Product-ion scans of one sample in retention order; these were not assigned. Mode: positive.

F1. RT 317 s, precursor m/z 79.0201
79.020 | 21; 76.515 | 54
74.975 | 8; 70.011 | 3
67.509 | 11; 63.998 | 51
63.005 | 1; 62.990 | 2
62.010 | 1; 61.011 | 2
60.047 | 2; 56.965 | 100
55.935 | 2; 46.996 | 5
45.987 | 4; 44.981 | 2

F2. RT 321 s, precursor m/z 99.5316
97.992 | 2; 97.028 | 22
97.008 | 7; 96.010 | 7
95.008 | 16; 92.986 | 5
90.948 | 2; 88.023 | 46
87.003 | 9; 86.023 | 2
86.004 | 2; 79.018 | 19
77.016 | 2; 74.974 | 7
72.938 | 3; 71.952 | 2
63.998 | 2; 62.990 | 1
60.044 | 2; 58.065 | 2
56.965 | 100; 55.933 | 2

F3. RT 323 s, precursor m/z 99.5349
98.008 | 2; 97.993 | 2
97.028 | 19; 97.008 | 11
96.008 | 7; 96.000 | 2
95.009 | 16; 92.987 | 3
90.946 | 3; 88.023 | 73
87.999 | 2; 87.003 | 10
86.022 | 2; 86.003 | 4
79.018 | 26; 74.976 | 8
72.938 | 2; 63.998 | 3
60.045 | 2; 57.034 | 2
56.965 | 100; 55.934 | 2

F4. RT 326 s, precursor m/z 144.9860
138.991 | 49; 131.962 | 8
123.964 | 50; 122.019 | 31
121.966 | 100; 120.981 | 14
120.024 | 7; 112.100 | 7
103.956 | 6; 102.970 | 7
100.075 | 5; 99.091 | 72
98.950 | 11; 97.007 | 21
88.076 | 5; 86.060 | 6
84.959 | 31; 70.065 | 6
64.927 | 14; 62.929 | 34
58.065 | 10; 56.965 | 12

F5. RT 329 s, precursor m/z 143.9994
138.991 | 40; 131.961 | 7
126.969 | 5; 123.965 | 19
122.019 | 32; 121.966 | 100
120.980 | 11; 120.024 | 7
112.099 | 5; 108.957 | 9
104.008 | 4; 103.955 | 3
102.970 | 4; 99.091 | 32
98.950 | 9; 97.007 | 12
86.059 | 5; 84.959 | 23
64.928 | 7; 62.929 | 35
58.066 | 4; 56.965 | 10

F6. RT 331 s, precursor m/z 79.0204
79.018 | 15; 77.517 | 2
76.576 | 1; 76.515 | 41
67.510 | 9; 65.994 | 1
63.998 | 44; 63.020 | 1
62.990 | 7; 62.018 | 3
61.012 | 5; 58.505 | 1
56.965 | 100; 51.021 | 1
48.990 | 2; 46.996 | 4
44.979 | 2

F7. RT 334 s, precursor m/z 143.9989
138.991 | 37; 131.961 | 8
123.964 | 23; 122.019 | 24
121.966 | 100; 120.980 | 10
120.023 | 8; 112.100 | 4
108.958 | 7; 104.009 | 5
103.955 | 4; 102.970 | 3
99.092 | 31; 98.950 | 9
97.007 | 13; 88.075 | 3
86.060 | 4; 84.959 | 25
64.927 | 7; 62.929 | 34
58.065 | 5; 56.965 | 9

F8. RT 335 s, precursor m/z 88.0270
88.023 | 18; 86.060 | 6
86.006 | 5; 81.937 | 8
77.999 | 5; 74.974 | 8
72.937 | 11; 61.027 | 4
60.043 | 5; 56.965 | 100
55.934 | 19

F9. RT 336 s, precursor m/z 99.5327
97.992 | 3; 97.028 | 20
97.007 | 7; 96.009 | 6
95.009 | 16; 92.986 | 6
90.948 | 3; 88.023 | 65
87.004 | 6; 86.992 | 2
86.003 | 4; 79.017 | 16
77.017 | 2; 74.975 | 6
72.936 | 2; 71.952 | 2
63.998 | 2; 60.043 | 2
58.960 | 2; 58.065 | 2
56.965 | 100; 55.055 | 2

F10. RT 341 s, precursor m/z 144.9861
138.991 | 50; 133.959 | 5
131.961 | 5; 123.964 | 49
122.019 | 29; 121.966 | 100
120.980 | 15; 120.023 | 6
112.099 | 8; 104.008 | 8
103.955 | 6; 102.969 | 5
99.091 | 60; 99.003 | 5
98.950 | 8; 97.008 | 18
86.059 | 7; 84.960 | 36
64.927 | 15; 62.929 | 49
58.065 | 8; 56.965 | 11

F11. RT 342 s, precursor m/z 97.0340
95.017 | 7; 95.009 | 38
94.064 | 13; 92.985 | 8
90.947 | 12; 90.037 | 8
88.024 | 9; 87.004 | 49
86.992 | 8; 86.004 | 14
84.011 | 6; 83.038 | 6
83.014 | 9; 81.959 | 7
81.034 | 14; 74.975 | 6
72.937 | 7; 72.028 | 17
71.952 | 11; 59.999 | 5
56.965 | 100; 53.039 | 13

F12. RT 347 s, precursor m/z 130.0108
125.003 | 9; 122.019 | 10
121.966 | 9; 120.024 | 7
113.108 | 6; 99.004 | 14
98.950 | 5; 97.008 | 100
91.054 | 4; 90.903 | 5
88.981 | 3; 88.075 | 40
87.093 | 5; 86.097 | 6
84.081 | 9; 84.068 | 4
78.997 | 7; 70.065 | 13
62.929 | 12; 56.965 | 12
56.049 | 9; 55.934 | 7

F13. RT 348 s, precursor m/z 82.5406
81.032 | 1; 80.050 | 1
79.018 | 11; 74.975 | 8
71.951 | 11; 65.992 | 2
60.958 | 7; 58.960 | 1
56.965 | 100; 56.050 | 3
55.934 | 2

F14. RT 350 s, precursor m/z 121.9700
121.967 | 15; 117.959 | 41
112.039 | 13; 108.958 | 80
104.016 | 9; 99.948 | 23
98.950 | 10; 97.029 | 24
97.007 | 25; 96.046 | 13
95.009 | 100; 88.023 | 23
86.004 | 27; 81.937 | 15
80.050 | 45; 79.018 | 15
72.937 | 14; 64.927 | 9
62.929 | 22; 60.045 | 14
56.965 | 36; 55.934 | 14

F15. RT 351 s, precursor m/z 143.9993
138.991 | 42; 131.961 | 6
126.968 | 4; 123.964 | 22
122.019 | 28; 121.966 | 100
120.981 | 11; 120.024 | 11
108.959 | 6; 104.009 | 4
103.956 | 4; 102.970 | 6
99.091 | 26; 98.950 | 8
97.992 | 4; 97.008 | 12
88.076 | 4; 86.060 | 4
84.960 | 31; 64.927 | 6
62.929 | 36; 56.965 | 8

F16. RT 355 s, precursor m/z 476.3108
473.310 | 17; 461.277 | 15
460.285 | 21; 459.281 | 100
458.476 | 15; 434.917 | 25
427.335 | 14; 415.458 | 17
415.249 | 21; 380.900 | 15
353.144 | 16; 300.923 | 18
300.911 | 15; 250.940 | 44
232.930 | 19; 224.933 | 15
214.918 | 14; 180.018 | 15
177.112 | 48; 151.074 | 17
133.086 | 41; 89.060 | 17

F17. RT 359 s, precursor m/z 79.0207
79.018 | 18; 77.516 | 2
76.515 | 50; 76.022 | 1
74.975 | 5; 71.951 | 1
71.032 | 1; 68.981 | 2
67.510 | 5; 65.993 | 2
63.997 | 31; 63.006 | 2
62.991 | 3; 62.018 | 2
61.010 | 3; 58.503 | 3
56.965 | 100; 53.039 | 3
48.992 | 2; 47.856 | 1
46.995 | 3; 44.980 | 3

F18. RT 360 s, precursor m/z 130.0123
125.002 | 9; 122.019 | 9
121.966 | 11; 120.023 | 9
113.106 | 6; 99.003 | 10
98.950 | 4; 97.007 | 100
90.903 | 5; 88.981 | 3
88.075 | 34; 87.091 | 6
86.096 | 7; 84.080 | 10
84.068 | 3; 78.997 | 10
70.065 | 14; 62.929 | 10
58.065 | 5; 56.965 | 8
56.049 | 6; 55.934 | 3

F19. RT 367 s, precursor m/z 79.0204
79.018 | 24; 76.928 | 1
76.515 | 40; 74.975 | 5
74.516 | 4; 72.935 | 1
71.951 | 2; 70.013 | 2
67.509 | 15; 64.992 | 1
63.998 | 37; 62.991 | 2
62.019 | 2; 61.011 | 7
56.965 | 100; 55.933 | 2
53.039 | 3; 51.023 | 2
46.995 | 2

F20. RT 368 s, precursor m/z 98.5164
97.009 | 13; 96.045 | 6
96.009 | 26; 95.009 | 29
92.986 | 13; 90.948 | 7
88.024 | 27; 88.002 | 4
87.004 | 40; 86.992 | 9
86.004 | 14; 81.960 | 4
79.018 | 10; 74.975 | 7
72.937 | 7; 69.044 | 6
63.998 | 9; 60.045 | 4
59.061 | 6; 58.962 | 5
56.965 | 100; 56.049 | 5

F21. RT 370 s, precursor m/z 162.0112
152.024 | 8; 151.979 | 8
149.984 | 14; 140.029 | 21
139.982 | 18; 138.992 | 83
138.034 | 40; 137.990 | 8
132.121 | 24; 131.975 | 8
131.118 | 100; 120.981 | 19
116.966 | 18; 116.002 | 7
108.958 | 8; 97.007 | 14
91.054 | 10; 88.076 | 10
84.959 | 59; 72.044 | 16
56.964 | 20; 45.034 | 10

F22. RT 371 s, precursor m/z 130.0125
125.002 | 9; 122.019 | 7
121.966 | 8; 120.024 | 6
113.107 | 6; 99.003 | 12
98.950 | 4; 97.007 | 100
90.903 | 7; 88.075 | 38
87.091 | 5; 86.096 | 7
84.080 | 12; 84.069 | 5
80.993 | 3; 78.997 | 8
70.065 | 13; 62.929 | 11
58.065 | 5; 56.965 | 8
56.049 | 7; 55.934 | 3

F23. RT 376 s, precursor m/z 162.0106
149.984 | 9; 140.030 | 17
139.982 | 21; 138.991 | 100
138.034 | 25; 136.045 | 10
134.012 | 10; 132.121 | 20
131.973 | 12; 131.118 | 80
120.981 | 30; 119.050 | 9
116.966 | 18; 108.958 | 12
105.069 | 13; 102.970 | 10
97.992 | 9; 97.008 | 12
88.076 | 20; 84.959 | 62
74.930 | 8; 56.965 | 35

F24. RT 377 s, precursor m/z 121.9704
117.959 | 32; 108.958 | 80
106.032 | 13; 104.014 | 15
100.948 | 12; 99.948 | 21
98.950 | 12; 97.028 | 31
97.007 | 50; 96.043 | 18
96.007 | 12; 95.009 | 100
88.023 | 20; 86.003 | 33
81.937 | 11; 80.049 | 41
72.937 | 15; 64.927 | 16
62.929 | 28; 60.045 | 18
56.965 | 28; 55.934 | 12

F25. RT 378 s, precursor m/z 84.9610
84.960 | 16; 82.012 | 4
77.017 | 5; 77.008 | 8
74.975 | 12; 71.952 | 48
60.958 | 19; 56.965 | 100
56.049 | 8

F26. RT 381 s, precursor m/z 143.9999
138.991 | 45; 131.962 | 7
126.969 | 4; 123.964 | 22
122.019 | 28; 121.966 | 100
120.981 | 11; 120.024 | 6
108.958 | 6; 104.009 | 4
103.956 | 4; 102.971 | 6
100.949 | 3; 99.092 | 23
98.950 | 9; 97.991 | 3
97.008 | 14; 84.960 | 32
64.927 | 8; 62.929 | 39
58.065 | 4; 56.965 | 10

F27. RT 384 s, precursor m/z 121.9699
117.959 | 31; 108.958 | 91
106.033 | 9; 100.946 | 12
99.948 | 24; 98.950 | 16
97.029 | 14; 97.007 | 28
96.045 | 19; 95.009 | 100
90.948 | 21; 88.023 | 17
86.003 | 30; 81.937 | 16
80.049 | 23; 79.019 | 16
72.937 | 24; 64.927 | 16
62.929 | 21; 60.044 | 10
56.965 | 50; 55.934 | 13

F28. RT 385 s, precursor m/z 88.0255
88.023 | 17; 86.007 | 4
81.936 | 4; 77.009 | 3
74.976 | 5; 72.938 | 10
56.965 | 100; 55.934 | 20

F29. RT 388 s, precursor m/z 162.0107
152.024 | 8; 149.986 | 17
140.030 | 26; 139.982 | 16
138.991 | 82; 138.033 | 28
132.121 | 26; 131.973 | 13
131.118 | 100; 122.019 | 8
121.966 | 8; 120.982 | 16
120.024 | 7; 119.049 | 10
116.967 | 10; 108.958 | 7
102.013 | 10; 97.007 | 14
88.075 | 9; 84.959 | 73
56.965 | 24; 55.934 | 13

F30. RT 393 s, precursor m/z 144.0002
138.991 | 40; 131.962 | 9
130.021 | 3; 123.964 | 25
122.019 | 24; 121.966 | 100
120.981 | 13; 120.024 | 6
112.100 | 3; 108.958 | 5
104.009 | 4; 103.956 | 4
102.970 | 6; 99.092 | 19
98.950 | 9; 97.991 | 4
97.008 | 11; 84.959 | 30
64.927 | 10; 62.929 | 38
58.065 | 3; 56.965 | 11

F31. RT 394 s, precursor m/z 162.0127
159.112 | 8; 152.023 | 9
151.978 | 9; 143.048 | 13
140.030 | 29; 139.982 | 15
138.992 | 81; 138.034 | 32
132.121 | 19; 131.975 | 11
131.118 | 100; 122.019 | 10
120.982 | 21; 120.024 | 9
116.966 | 20; 108.958 | 9
97.008 | 11; 91.054 | 9
88.075 | 12; 84.960 | 43
56.965 | 27; 45.034 | 12

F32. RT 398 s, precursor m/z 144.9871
138.991 | 63; 133.960 | 4
131.961 | 9; 123.964 | 52
122.020 | 32; 121.966 | 100
120.981 | 17; 120.024 | 6
118.065 | 5; 112.100 | 5
103.955 | 5; 102.970 | 8
100.948 | 7; 99.091 | 44
98.950 | 12; 97.991 | 4
97.008 | 15; 84.959 | 39
64.927 | 18; 62.929 | 39
58.065 | 7; 56.965 | 13

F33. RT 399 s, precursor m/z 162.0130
156.009 | 8; 155.983 | 10
149.985 | 11; 143.049 | 11
140.030 | 32; 138.991 | 86
138.034 | 33; 137.989 | 8
132.121 | 22; 131.975 | 11
131.118 | 100; 122.019 | 8
121.966 | 9; 120.982 | 16
116.967 | 9; 108.959 | 8
97.007 | 12; 88.075 | 23
84.960 | 59; 57.070 | 16
56.964 | 19; 45.034 | 27

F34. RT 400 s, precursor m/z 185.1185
180.018 | 32; 162.007 | 25
159.969 | 15; 155.981 | 11
154.964 | 6; 152.024 | 16
148.977 | 8; 143.997 | 15
141.959 | 7; 138.991 | 100
134.012 | 8; 131.974 | 33
126.969 | 13; 120.981 | 24
116.002 | 7; 113.964 | 15
108.959 | 16; 102.971 | 15
101.951 | 6; 97.991 | 15
97.969 | 17; 84.960 | 78

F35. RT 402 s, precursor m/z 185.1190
180.018 | 27; 162.008 | 23
159.969 | 13; 155.980 | 6
152.023 | 17; 149.986 | 5
148.976 | 6; 143.997 | 13
141.959 | 7; 138.991 | 100
134.012 | 8; 131.974 | 29
126.969 | 11; 125.961 | 5
120.981 | 24; 113.964 | 14
108.958 | 16; 102.970 | 18
101.950 | 8; 97.991 | 13
97.969 | 15; 84.960 | 75

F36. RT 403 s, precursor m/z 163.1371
155.982 | 8; 152.022 | 14
148.018 | 8; 140.030 | 25
139.984 | 11; 138.991 | 100
138.034 | 19; 135.045 | 8
122.019 | 10; 121.965 | 9
120.981 | 24; 118.035 | 7
117.034 | 8; 116.965 | 11
116.002 | 7; 105.070 | 8
102.970 | 16; 89.038 | 10
84.959 | 65; 57.070 | 8
56.964 | 18; 45.034 | 20

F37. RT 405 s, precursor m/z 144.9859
138.991 | 58; 133.959 | 5
131.962 | 7; 123.964 | 52
122.019 | 28; 121.966 | 100
120.981 | 15; 120.023 | 6
112.099 | 5; 104.009 | 4
103.956 | 4; 102.970 | 8
100.949 | 5; 99.092 | 41
98.950 | 10; 97.008 | 11
84.959 | 37; 71.951 | 4
64.927 | 20; 62.929 | 44
58.065 | 5; 56.965 | 10

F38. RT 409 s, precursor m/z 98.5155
97.009 | 18; 96.044 | 7
96.010 | 13; 95.032 | 4
95.008 | 49; 92.985 | 7
88.023 | 16; 87.004 | 32
86.003 | 19; 85.008 | 5
81.937 | 4; 74.976 | 18
72.938 | 4; 71.954 | 10
69.046 | 4; 63.998 | 4
61.010 | 5; 60.044 | 8
58.953 | 5; 56.965 | 100
56.050 | 7; 55.935 | 7

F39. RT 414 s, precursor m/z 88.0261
88.023 | 18; 81.937 | 6
77.999 | 4; 74.974 | 6
72.937 | 6; 71.951 | 3
60.958 | 5; 60.045 | 4
57.935 | 5; 56.965 | 100
55.934 | 18

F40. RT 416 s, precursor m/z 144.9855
138.991 | 56; 134.012 | 4
133.960 | 5; 131.961 | 8
123.964 | 45; 122.019 | 21
121.966 | 100; 120.980 | 17
120.023 | 4; 112.099 | 6
104.009 | 4; 102.970 | 8
100.948 | 4; 99.091 | 40
98.950 | 9; 97.007 | 15
86.060 | 4; 84.959 | 39
64.927 | 17; 62.929 | 40
58.065 | 5; 56.965 | 8

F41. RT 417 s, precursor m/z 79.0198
79.018 | 17; 77.515 | 2
76.928 | 2; 76.515 | 32
74.975 | 3; 72.938 | 1
70.012 | 4; 67.510 | 11
65.993 | 2; 63.998 | 15
62.990 | 4; 62.021 | 1
61.012 | 3; 60.044 | 1
56.965 | 100; 55.935 | 1
53.039 | 3; 48.993 | 1
46.995 | 5; 45.986 | 1
44.980 | 1

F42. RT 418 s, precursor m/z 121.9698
117.958 | 45; 108.958 | 100
106.034 | 22; 104.014 | 16
100.948 | 13; 99.948 | 27
98.950 | 14; 97.990 | 14
97.028 | 35; 97.007 | 35
96.044 | 12; 95.009 | 91
90.946 | 13; 88.023 | 31
86.003 | 14; 80.049 | 34
79.017 | 12; 72.937 | 13
64.926 | 18; 62.929 | 30
56.965 | 32; 55.935 | 13

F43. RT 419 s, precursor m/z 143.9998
138.991 | 47; 131.962 | 9
123.964 | 24; 122.969 | 3
122.019 | 20; 121.966 | 100
120.981 | 12; 120.023 | 4
108.958 | 3; 104.009 | 4
103.956 | 4; 102.971 | 6
99.092 | 19; 98.950 | 9
97.992 | 2; 97.007 | 9
84.960 | 30; 71.952 | 3
64.927 | 10; 62.929 | 45
58.065 | 3; 56.965 | 10

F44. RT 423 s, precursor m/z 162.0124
155.981 | 15; 149.985 | 16
140.030 | 38; 139.981 | 13
138.991 | 100; 138.034 | 43
134.012 | 12; 132.122 | 21
131.975 | 16; 131.118 | 98
122.019 | 14; 120.981 | 32
120.024 | 13; 116.966 | 23
116.003 | 16; 108.958 | 12
102.970 | 14; 97.008 | 16
91.054 | 17; 84.960 | 87
57.070 | 12; 56.965 | 36

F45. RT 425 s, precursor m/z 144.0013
138.992 | 48; 134.012 | 3
131.962 | 7; 123.965 | 27
122.019 | 24; 121.966 | 100
120.981 | 14; 120.024 | 3
112.099 | 3; 108.959 | 5
104.009 | 3; 103.956 | 6
102.971 | 4; 99.092 | 17
98.950 | 8; 97.008 | 8
86.060 | 3; 84.959 | 28
71.952 | 3; 64.927 | 10
62.929 | 40; 56.965 | 9

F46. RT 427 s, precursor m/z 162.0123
152.023 | 20; 149.985 | 24
140.029 | 26; 139.984 | 18
138.991 | 79; 138.034 | 39
132.122 | 19; 131.974 | 14
131.118 | 100; 122.020 | 12
121.966 | 10; 120.981 | 19
120.023 | 11; 115.979 | 10
108.958 | 10; 102.971 | 15
101.950 | 13; 97.992 | 12
97.009 | 13; 91.055 | 10
84.960 | 57; 56.965 | 30

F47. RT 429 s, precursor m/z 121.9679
121.966 | 30; 117.959 | 38
112.040 | 9; 108.958 | 100
106.033 | 15; 100.948 | 10
99.948 | 26; 97.991 | 18
97.029 | 49; 97.007 | 29
95.008 | 78; 90.947 | 19
88.023 | 39; 86.003 | 30
80.050 | 32; 79.018 | 19
72.937 | 17; 64.927 | 20
62.929 | 45; 60.045 | 20
56.965 | 45; 55.934 | 11

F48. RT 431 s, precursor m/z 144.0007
138.991 | 42; 134.014 | 3
131.962 | 8; 123.965 | 21
122.019 | 23; 121.966 | 100
120.981 | 13; 120.024 | 4
104.008 | 4; 103.955 | 4
102.970 | 5; 100.949 | 3
99.092 | 16; 98.950 | 9
97.991 | 4; 97.007 | 7
84.959 | 37; 71.952 | 4
64.927 | 7; 62.929 | 41
58.065 | 3; 56.965 | 8

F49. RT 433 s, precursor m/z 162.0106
162.007 | 10; 155.981 | 11
153.008 | 9; 152.022 | 16
149.984 | 22; 140.030 | 45
139.984 | 12; 138.991 | 82
138.034 | 47; 134.012 | 10
132.121 | 14; 131.974 | 14
131.118 | 100; 122.019 | 11
121.965 | 9; 120.981 | 22
120.024 | 9; 102.970 | 11
97.991 | 11; 88.075 | 16
84.960 | 66; 56.965 | 25

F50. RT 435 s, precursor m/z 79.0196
79.018 | 11; 76.515 | 32
74.975 | 4; 72.935 | 1
70.013 | 3; 67.510 | 8
65.992 | 1; 63.998 | 25
62.991 | 4; 62.018 | 2
61.010 | 3; 58.969 | 1
57.936 | 1; 56.965 | 100
55.935 | 3; 53.039 | 2
46.995 | 4; 46.986 | 1
45.983 | 1; 44.978 | 1

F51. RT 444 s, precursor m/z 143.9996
138.991 | 45; 131.962 | 8
123.964 | 21; 122.969 | 3
122.019 | 22; 121.966 | 100
120.981 | 12; 120.023 | 3
116.001 | 2; 108.958 | 3
103.956 | 4; 102.970 | 7
99.092 | 15; 98.950 | 8
97.991 | 4; 97.008 | 6
86.059 | 3; 84.960 | 30
64.927 | 9; 62.929 | 36
58.065 | 3; 56.965 | 8

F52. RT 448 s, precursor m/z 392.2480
392.243 | 87; 390.227 | 3
389.251 | 1; 250.939 | 3
149.023 | 2; 119.090 | 5
118.086 | 100; 116.071 | 6
70.064 | 2

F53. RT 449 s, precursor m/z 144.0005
138.992 | 46; 134.012 | 3
131.962 | 9; 123.965 | 24
122.970 | 3; 122.019 | 17
121.966 | 100; 120.981 | 13
120.023 | 3; 116.002 | 4
108.958 | 3; 103.955 | 4
102.971 | 7; 99.092 | 19
98.950 | 10; 97.992 | 3
97.008 | 8; 84.960 | 33
71.952 | 3; 64.927 | 9
62.929 | 44; 56.965 | 8

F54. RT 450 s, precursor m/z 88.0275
86.006 | 5; 81.937 | 6
79.018 | 3; 77.998 | 5
74.974 | 3; 72.937 | 9
71.950 | 3; 60.045 | 4
58.961 | 3; 57.935 | 3
56.965 | 100; 55.935 | 13

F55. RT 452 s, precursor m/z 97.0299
97.029 | 9; 95.019 | 5
95.008 | 8; 92.998 | 8
92.986 | 3; 92.000 | 4
90.947 | 9; 89.963 | 4
88.023 | 7; 87.004 | 21
86.005 | 3; 84.010 | 5
83.037 | 5; 80.035 | 7
72.028 | 12; 71.952 | 20
71.029 | 5; 60.045 | 6
56.965 | 100

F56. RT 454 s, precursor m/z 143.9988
138.991 | 45; 134.013 | 4
131.962 | 8; 123.964 | 22
122.019 | 19; 121.966 | 100
120.981 | 12; 120.023 | 3
108.958 | 3; 104.009 | 3
103.956 | 4; 102.970 | 5
99.092 | 14; 98.950 | 9
97.991 | 5; 97.008 | 5
84.959 | 32; 71.951 | 3
64.927 | 8; 62.929 | 41
58.065 | 3; 56.965 | 8

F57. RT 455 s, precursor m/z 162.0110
155.981 | 12; 152.023 | 16
151.979 | 11; 149.984 | 30
140.029 | 52; 139.981 | 13
138.991 | 100; 138.034 | 42
134.012 | 12; 132.121 | 15
131.974 | 12; 131.118 | 95
122.019 | 12; 121.966 | 15
120.981 | 29; 102.970 | 16
97.991 | 16; 88.076 | 14
84.959 | 71; 76.926 | 11
74.931 | 13; 56.965 | 26

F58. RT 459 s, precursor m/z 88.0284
86.061 | 4; 86.006 | 7
81.937 | 5; 74.975 | 8
72.937 | 8; 71.951 | 3
60.044 | 6; 57.935 | 6
56.965 | 100; 55.934 | 8

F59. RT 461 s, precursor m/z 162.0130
155.981 | 13; 152.021 | 17
149.986 | 12; 143.048 | 13
140.030 | 59; 138.991 | 100
138.034 | 31; 132.122 | 20
131.974 | 17; 131.118 | 90
122.019 | 14; 121.966 | 20
120.981 | 21; 116.966 | 13
108.958 | 12; 102.969 | 14
101.950 | 15; 97.991 | 16
97.007 | 12; 88.075 | 15
84.959 | 70; 56.965 | 23

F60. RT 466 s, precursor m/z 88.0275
86.005 | 4; 81.938 | 4
79.017 | 4; 74.997 | 3
74.975 | 4; 72.937 | 5
69.936 | 2; 60.044 | 6
57.935 | 6; 56.965 | 100
55.935 | 9

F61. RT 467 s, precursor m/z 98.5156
97.009 | 12; 96.010 | 9
95.008 | 17; 92.986 | 8
90.948 | 6; 88.023 | 16
88.005 | 4; 87.004 | 16
86.003 | 6; 81.960 | 6
74.975 | 5; 71.951 | 10
62.989 | 4; 60.044 | 8
59.061 | 5; 58.960 | 4
57.057 | 3; 57.045 | 4
56.965 | 100

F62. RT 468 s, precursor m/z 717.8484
717.843 | 100; 715.840 | 69
713.846 | 16; 664.049 | 9
663.440 | 9; 660.697 | 10
642.264 | 9; 580.784 | 9
476.157 | 8; 432.155 | 8
405.959 | 13; 403.968 | 10
384.896 | 8; 381.950 | 12
380.942 | 10; 379.949 | 9
378.945 | 35; 378.080 | 8
376.945 | 26; 361.915 | 20
278.881 | 8; 82.028 | 12

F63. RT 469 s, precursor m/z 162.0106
162.007 | 10; 155.981 | 13
152.023 | 10; 149.985 | 24
143.048 | 10; 140.030 | 63
139.983 | 13; 138.991 | 100
138.034 | 45; 132.121 | 22
131.974 | 23; 131.118 | 91
122.020 | 12; 120.981 | 25
102.970 | 15; 101.950 | 12
98.060 | 10; 97.991 | 11
88.075 | 20; 84.959 | 72
76.927 | 10; 56.965 | 27

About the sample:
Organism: Psiadia lucida
Preparation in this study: Plant extracts in hexane or methanol; LC-MS/MS with collision energies of 20 and 40 eV; different injection volumes.
Sample: extract: hexane extract
Project: LC-MS/MS analysis of Psiadia lucida from Madagascar
Tags: Psiadia, lucida, Madagascar
